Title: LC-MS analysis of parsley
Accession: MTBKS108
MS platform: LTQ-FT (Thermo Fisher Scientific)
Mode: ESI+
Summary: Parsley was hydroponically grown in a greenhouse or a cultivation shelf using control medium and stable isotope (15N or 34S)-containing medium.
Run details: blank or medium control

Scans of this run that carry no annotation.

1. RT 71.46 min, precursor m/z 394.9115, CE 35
mass_to_charge = np.array([334.675, 349.274, 351.164, 376.359, 377.374])
h = np.array([36, 31, 20, 97, 1000])

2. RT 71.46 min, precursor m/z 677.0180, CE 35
mass_to_charge = np.array([219.944, 264.872, 293.201, 331.185, 342.247, 392.163, 400.442, 454.929, 458.456, 488.272, 504.514, 505.465, 528.366, 563.301, 573.534, 594.101, 601.480, 612.317, 613.160, 615.196, 616.616, 622.207, 627.335, 631.003, 632.292, 634.872, 635.793, 640.872, 648.152, 650.789, 651.671, 658.579, 659.840, 661.349, 668.228, 670.280])
h = np.array([110, 90, 241, 110, 143, 163, 136, 91, 346, 84, 342, 365, 156, 176, 123, 77, 107, 557, 93, 484, 413, 169, 372, 763, 570, 221, 624, 946, 286, 195, 239, 1000, 661, 235, 399, 320])

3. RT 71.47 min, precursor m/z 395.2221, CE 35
mass_to_charge = np.array([337.037, 359.268, 376.117, 377.316, 378.403])
h = np.array([26, 33, 33, 1000, 28])

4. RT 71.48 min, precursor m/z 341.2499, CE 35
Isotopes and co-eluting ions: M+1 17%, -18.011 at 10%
mass_to_charge = np.array([121.031, 135.113, 147.036, 149.137, 160.970, 247.255, 305.323, 323.280])
h = np.array([33, 45, 21, 29, 26, 56, 27, 1000])

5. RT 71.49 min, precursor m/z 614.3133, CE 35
mass_to_charge = np.array([171.094, 221.208, 235.173, 337.016, 339.295, 351.421, 357.405, 384.239, 395.480, 396.354, 423.480, 468.360, 474.299, 488.457, 493.279, 502.151, 514.234, 533.191, 545.011, 551.097, 553.501, 554.846, 558.758, 565.112, 568.148, 570.168, 572.856, 577.955, 579.417, 582.529, 585.816, 594.314, 595.068, 595.923, 596.755, 605.233])
h = np.array([83, 134, 93, 115, 164, 88, 246, 160, 276, 95, 256, 135, 131, 81, 197, 236, 127, 418, 178, 104, 160, 85, 128, 137, 278, 170, 259, 130, 76, 144, 125, 357, 615, 894, 1000, 362])

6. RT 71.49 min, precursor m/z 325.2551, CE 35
mass_to_charge = np.array([94.959, 109.022, 171.077, 247.246, 268.117, 269.254, 307.327])
h = np.array([23, 21, 27, 60, 325, 1000, 187])

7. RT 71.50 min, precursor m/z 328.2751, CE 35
mass_to_charge = np.array([156.046, 213.175, 214.119, 216.125, 220.226, 250.244, 282.297, 286.861, 292.251, 293.110, 296.136, 304.755, 310.251, 311.238, 319.148])
h = np.array([22, 33, 67, 23, 20, 56, 95, 78, 33, 29, 29, 22, 1000, 26, 26])

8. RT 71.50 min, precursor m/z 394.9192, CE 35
mass_to_charge = np.array([337.268, 349.369, 377.252])
h = np.array([24, 34, 1000])

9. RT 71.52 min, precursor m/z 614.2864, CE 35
mass_to_charge = np.array([221.244, 272.126, 279.228, 289.246, 309.375, 325.295, 341.298, 349.352, 363.384, 378.767, 395.078, 396.829, 413.246, 441.448, 447.215, 483.518, 497.368, 525.855, 528.116, 539.616, 554.386, 558.545, 567.655, 572.993, 577.727, 579.353, 581.681, 583.546, 588.776, 590.114, 593.889, 595.355, 596.408, 597.403, 602.765, 604.990])
h = np.array([46, 123, 68, 43, 319, 107, 53, 159, 64, 153, 51, 132, 45, 42, 70, 42, 47, 48, 111, 163, 76, 64, 91, 91, 192, 68, 58, 87, 153, 147, 71, 418, 1000, 72, 150, 269])

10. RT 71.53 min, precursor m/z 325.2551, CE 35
mass_to_charge = np.array([94.943, 123.122, 183.137, 213.177, 247.213, 268.278, 269.207, 307.177])
h = np.array([22, 27, 21, 40, 104, 402, 1000, 273])

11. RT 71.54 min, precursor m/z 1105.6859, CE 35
mass_to_charge = np.array([893.029, 976.625, 999.440, 1049.086, 1088.280])
h = np.array([365, 547, 123, 1000, 620])

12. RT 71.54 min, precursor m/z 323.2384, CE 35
mass_to_charge = np.array([105.012, 106.965, 109.092, 120.948, 128.843, 135.078, 136.985, 144.913, 150.963, 155.089, 157.115, 163.016, 169.097, 183.022, 185.034, 197.028, 201.190, 219.251, 223.174, 235.267, 237.229, 239.246, 245.153, 247.177, 251.247, 263.206, 265.191, 268.269, 277.208, 279.035, 281.849, 287.340, 304.699, 305.329, 308.232, 313.684])
h = np.array([93, 64, 71, 97, 59, 161, 74, 57, 50, 56, 86, 150, 87, 111, 49, 118, 70, 143, 58, 132, 54, 65, 221, 269, 67, 81, 210, 218, 89, 106, 189, 165, 110, 1000, 287, 54])

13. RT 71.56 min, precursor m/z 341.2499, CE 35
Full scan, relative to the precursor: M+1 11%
mass_to_charge = np.array([121.094, 134.996, 147.056, 149.095, 160.943, 175.143, 231.178, 247.273, 305.330, 323.251])
h = np.array([35, 36, 26, 24, 27, 20, 24, 50, 29, 1000])

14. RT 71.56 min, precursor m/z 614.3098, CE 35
mass_to_charge = np.array([237.266, 250.089, 292.990, 367.256, 374.105, 383.437, 395.374, 409.243, 423.797, 426.334, 451.033, 458.299, 469.147, 482.287, 483.161, 484.159, 489.340, 498.473, 512.688, 551.210, 553.167, 560.440, 568.047, 569.439, 573.157, 574.872, 578.423, 582.840, 586.585, 593.799, 595.428, 596.419, 597.493, 598.597, 606.680, 608.205])
h = np.array([116, 94, 52, 94, 59, 67, 91, 129, 186, 116, 62, 72, 83, 308, 216, 210, 183, 63, 180, 355, 198, 150, 91, 86, 67, 208, 81, 77, 96, 183, 587, 1000, 186, 245, 285, 177])

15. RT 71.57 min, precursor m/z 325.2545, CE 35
mass_to_charge = np.array([95.122, 109.094, 143.124, 156.884, 211.121, 213.128, 267.076, 268.331, 269.275, 289.355, 307.214])
h = np.array([20, 21, 21, 24, 29, 49, 26, 399, 1000, 24, 263])

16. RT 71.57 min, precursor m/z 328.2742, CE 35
mass_to_charge = np.array([122.925, 155.099, 184.011, 214.052, 216.100, 227.278, 228.196, 250.271, 268.251, 282.149, 300.239, 310.213])
h = np.array([21, 26, 25, 34, 22, 20, 37, 60, 23, 60, 20, 1000])

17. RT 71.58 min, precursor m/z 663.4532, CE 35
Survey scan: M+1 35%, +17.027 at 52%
mass_to_charge = np.array([495.390, 551.393, 607.480, 640.253, 644.883, 645.583])
h = np.array([47, 459, 1000, 33, 57, 71])

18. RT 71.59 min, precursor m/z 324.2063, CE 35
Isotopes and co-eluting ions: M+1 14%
mass_to_charge = np.array([212.062, 268.175])
h = np.array([39, 1000])

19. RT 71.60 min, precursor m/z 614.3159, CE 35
mass_to_charge = np.array([285.055, 301.145, 309.090, 340.776, 353.432, 401.746, 404.080, 409.317, 411.398, 413.274, 426.197, 439.283, 441.346, 447.341, 455.411, 459.789, 484.446, 510.526, 515.551, 533.231, 537.255, 546.017, 550.556, 558.430, 563.628, 567.542, 568.538, 569.152, 570.299, 582.766, 586.087, 587.802, 595.903, 596.904, 599.033, 605.349])
h = np.array([73, 33, 104, 68, 33, 58, 83, 199, 61, 46, 39, 44, 42, 64, 64, 46, 33, 137, 138, 50, 120, 70, 134, 70, 123, 70, 217, 44, 132, 127, 234, 108, 1000, 251, 33, 77])

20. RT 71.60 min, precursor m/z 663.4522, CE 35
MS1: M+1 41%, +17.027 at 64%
mass_to_charge = np.array([495.514, 534.487, 550.922, 551.536, 603.569, 607.356, 645.278])
h = np.array([57, 23, 58, 442, 31, 1000, 57])

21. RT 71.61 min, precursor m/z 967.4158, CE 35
mass_to_charge = np.array([309.302, 706.942, 726.172, 753.063, 775.338, 790.032, 796.181, 840.711, 859.676, 894.436, 912.883, 931.763, 937.567, 948.993, 949.641])
h = np.array([94, 162, 319, 266, 200, 271, 131, 46, 63, 105, 72, 63, 207, 1000, 565])

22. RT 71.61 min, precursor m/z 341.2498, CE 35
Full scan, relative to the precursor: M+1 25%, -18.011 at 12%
mass_to_charge = np.array([109.053, 121.098, 135.101, 146.851, 149.142, 169.176, 174.871, 217.271, 247.285, 300.977, 306.307, 323.248, 324.275, 325.299])
h = np.array([23, 20, 53, 29, 20, 33, 27, 42, 69, 39, 33, 624, 1000, 34])

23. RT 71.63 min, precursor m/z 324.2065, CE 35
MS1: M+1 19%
mass_to_charge = np.array([212.177, 268.166])
h = np.array([33, 1000])

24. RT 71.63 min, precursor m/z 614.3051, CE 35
mass_to_charge = np.array([250.107, 252.142, 253.062, 323.395, 327.372, 335.101, 379.203, 381.276, 393.398, 411.045, 412.363, 475.549, 478.435, 483.225, 486.165, 499.344, 510.513, 513.207, 533.625, 543.635, 549.414, 551.308, 553.405, 554.370, 555.392, 568.160, 571.129, 573.241, 577.526, 582.484, 583.470, 586.044, 595.557, 596.575, 604.760, 606.137])
h = np.array([90, 67, 81, 79, 145, 75, 189, 167, 73, 186, 115, 127, 230, 156, 135, 133, 95, 85, 72, 135, 66, 169, 248, 67, 85, 356, 226, 296, 120, 360, 149, 72, 1000, 607, 304, 247])

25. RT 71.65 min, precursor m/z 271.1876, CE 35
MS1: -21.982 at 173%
mass_to_charge = np.array([110.959, 122.837, 133.120, 143.102, 146.947, 154.955, 157.020, 158.963, 165.118, 169.007, 171.082, 183.037, 193.128, 197.177, 211.997, 212.985, 225.245, 227.081, 229.268, 230.044, 235.172, 243.181, 249.082, 253.226])
h = np.array([29, 24, 68, 58, 49, 67, 55, 24, 25, 25, 43, 39, 93, 29, 36, 26, 67, 36, 40, 60, 176, 58, 32, 1000])

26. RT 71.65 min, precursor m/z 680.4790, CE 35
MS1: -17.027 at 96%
mass_to_charge = np.array([248.938, 257.939, 326.074, 345.344, 383.426, 384.157, 407.356, 427.295, 430.233, 447.869, 481.551, 512.929, 514.848, 550.554, 567.776, 580.046, 584.582, 586.871, 606.226, 616.336, 629.819, 633.970, 634.891, 636.552, 637.469, 638.221, 644.345, 649.339, 652.331, 656.048, 657.188, 661.885, 662.651, 663.497, 669.339])
h = np.array([47, 137, 28, 123, 31, 62, 55, 78, 82, 65, 44, 211, 102, 461, 55, 39, 63, 41, 49, 124, 236, 75, 163, 127, 44, 73, 94, 55, 58, 210, 250, 1000, 184, 77, 61])

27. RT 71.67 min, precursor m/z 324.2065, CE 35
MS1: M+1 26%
mass_to_charge = np.array([212.163, 268.163])
h = np.array([29, 1000])

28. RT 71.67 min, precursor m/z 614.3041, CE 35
mass_to_charge = np.array([197.034, 242.984, 251.049, 269.066, 295.173, 320.894, 335.055, 356.432, 365.326, 366.405, 367.284, 381.437, 395.364, 396.303, 426.958, 443.868, 461.434, 466.243, 471.969, 476.313, 525.641, 528.147, 539.424, 544.232, 557.646, 564.277, 567.320, 568.533, 569.700, 571.517, 581.954, 590.415, 595.487, 596.371, 599.081, 605.638])
h = np.array([98, 76, 58, 78, 71, 124, 69, 60, 129, 65, 169, 218, 242, 63, 51, 80, 167, 54, 78, 151, 126, 250, 246, 78, 98, 80, 253, 108, 85, 87, 129, 91, 661, 1000, 84, 246])

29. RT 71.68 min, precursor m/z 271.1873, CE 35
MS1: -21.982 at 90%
mass_to_charge = np.array([77.068, 95.079, 97.034, 110.942, 123.116, 137.145, 142.947, 147.138, 154.982, 157.186, 171.030, 174.962, 193.119, 201.005, 209.140, 211.061, 215.003, 225.235, 229.243, 230.058, 235.185, 248.018, 253.125, 254.093])
h = np.array([68, 24, 40, 26, 27, 22, 39, 41, 23, 21, 51, 30, 75, 36, 24, 30, 42, 68, 98, 90, 83, 29, 1000, 29])

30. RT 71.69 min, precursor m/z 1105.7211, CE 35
mass_to_charge = np.array([665.486, 874.352, 885.333, 918.410, 1086.942])
h = np.array([257, 1000, 544, 474, 564])
